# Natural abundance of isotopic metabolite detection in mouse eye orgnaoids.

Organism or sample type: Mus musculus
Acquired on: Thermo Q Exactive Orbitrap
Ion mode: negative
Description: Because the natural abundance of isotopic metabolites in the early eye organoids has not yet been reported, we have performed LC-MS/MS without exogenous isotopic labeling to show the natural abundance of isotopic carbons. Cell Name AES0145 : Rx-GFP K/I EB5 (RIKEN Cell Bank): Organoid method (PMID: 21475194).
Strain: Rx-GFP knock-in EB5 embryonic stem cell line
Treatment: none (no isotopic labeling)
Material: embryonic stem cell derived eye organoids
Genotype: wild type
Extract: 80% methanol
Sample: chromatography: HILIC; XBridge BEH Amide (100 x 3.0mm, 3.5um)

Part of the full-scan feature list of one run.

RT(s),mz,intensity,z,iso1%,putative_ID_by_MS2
123,89.022,1.2e6,-,-,
127,89.028,9.7e5,-,-,
137,185.076,1.2e6,-,-,
139,92.035,1.3e7,-,-,
141,65.014,2.1e6,-,-,
144,89.025,6.9e7,-,-,
146,88.041,3.8e6,1,4,
146,60.017,1.7e6,-,-,
147,92.035,2.0e7,-,-,
151,90.028,2.5e6,-,-,
153,88.041,3.6e6,1,4,
154,65.014,2.1e6,-,-,
159,89.025,7.8e7,-,-,
159,353.146,1.3e6,1,13,
161,92.035,1.3e7,-,-,
163,473.282,8.3e6,1,30,C28H42O4P-
163,105.038,3.8e6,-,-,
163,88.041,3.6e6,-,-,
163,65.014,2.1e6,-,-,
164,293.179,2.8e6,1,13,
164,271.173,1.8e6,1,14,
164,279.163,1.3e6,1,14,
164,91.051,9.5e5,-,-,
166,265.148,9.9e6,1,11,
166,325.184,9.3e6,1,18,C18H29O3S-
166,339.200,5.4e6,1,18,
166,309.174,1.2e6,1,13,
166,98.950,9.6e5,-,-,
168,311.169,8.6e6,1,17,C17H27O3S-
168,61.018,1.4e6,-,-,
171,92.035,1.2e7,-,-,
171,297.153,3.6e6,1,16,
173,187.007,1.5e6,1,9,
174,89.025,7.1e7,-,-,
174,91.023,1.2e6,-,-,
176,321.174,2.7e7,1,17,C15H29O5S-
176,695.316,2.0e7,1,38,
178,617.083,3.8e6,1,50,
178,681.079,3.7e6,1,55,
178,691.103,2.5e6,1,58,
178,755.100,1.5e6,1,67,
178,709.113,1.3e6,1,60,
178,179.056,1.0e6,-,-,
178,571.096,9.7e5,1,48,
179,239.060,1.7e7,1,1,
179,313.078,1.2e7,-,-,
179,497.076,4.9e6,1,42,
179,223.028,3.5e6,-,-,
179,117.997,3.2e6,-,-,
179,314.078,2.2e6,-,-,
179,240.058,2.1e6,1,8,
179,635.093,1.7e6,1,54,
179,596.335,1.7e6,1,37,
179,315.075,1.4e6,1,16,
179,297.047,9.8e5,-,-,
181,165.041,1.9e7,1,4,
181,423.058,6.1e6,1,29,
181,561.073,3.4e6,1,48,
181,166.040,1.8e6,1,5,
181,543.060,1.8e6,1,42,
181,305.179,1.4e6,-,-,
181,205.160,1.3e6,1,18,
181,765.124,1.0e6,1,55,
181,580.340,1.0e6,1,36,
182,89.025,6.5e7,-,-,
182,233.155,2.8e7,1,16,
182,242.176,1.7e6,1,13,
182,157.123,1.4e6,1,11,
182,149.010,1.1e6,-,-,
182,543.295,1.1e6,1,32,
182,106.041,1.1e6,-,-,
184,92.035,1.1e7,-,-,
184,215.129,1.7e6,1,15,
184,171.139,1.7e6,1,9,
184,221.155,1.6e6,1,15,
184,170.985,1.3e6,-,-,
186,211.134,1.7e7,1,13,
186,239.129,4.3e6,1,14,
186,434.266,4.1e6,1,24,
186,374.245,2.7e6,1,25,
186,311.296,2.4e6,1,20,
186,359.063,1.4e6,1,25,
186,361.187,1.2e6,-,-,
186,365.268,1.0e6,1,18,
186,329.249,1.0e6,1,27,
187,283.264,8.1e7,1,20,
187,281.249,2.0e7,1,18,
187,130.087,1.5e7,1,6,
187,68.996,7.5e6,-,-,
187,60.017,2.4e6,-,-,
187,134.047,2.2e6,-,-,C5H4N5-
187,303.233,9.5e5,1,26,
189,279.233,3.8e6,1,20,
189,269.248,2.2e6,1,12,
189,232.171,2.0e6,1,14,
189,267.233,1.1e6,1,20,
191,255.233,1.6e8,1,18,
191,112.986,1.2e8,1,2,
191,248.960,2.5e7,1,4,
191,473.218,8.2e6,1,30,
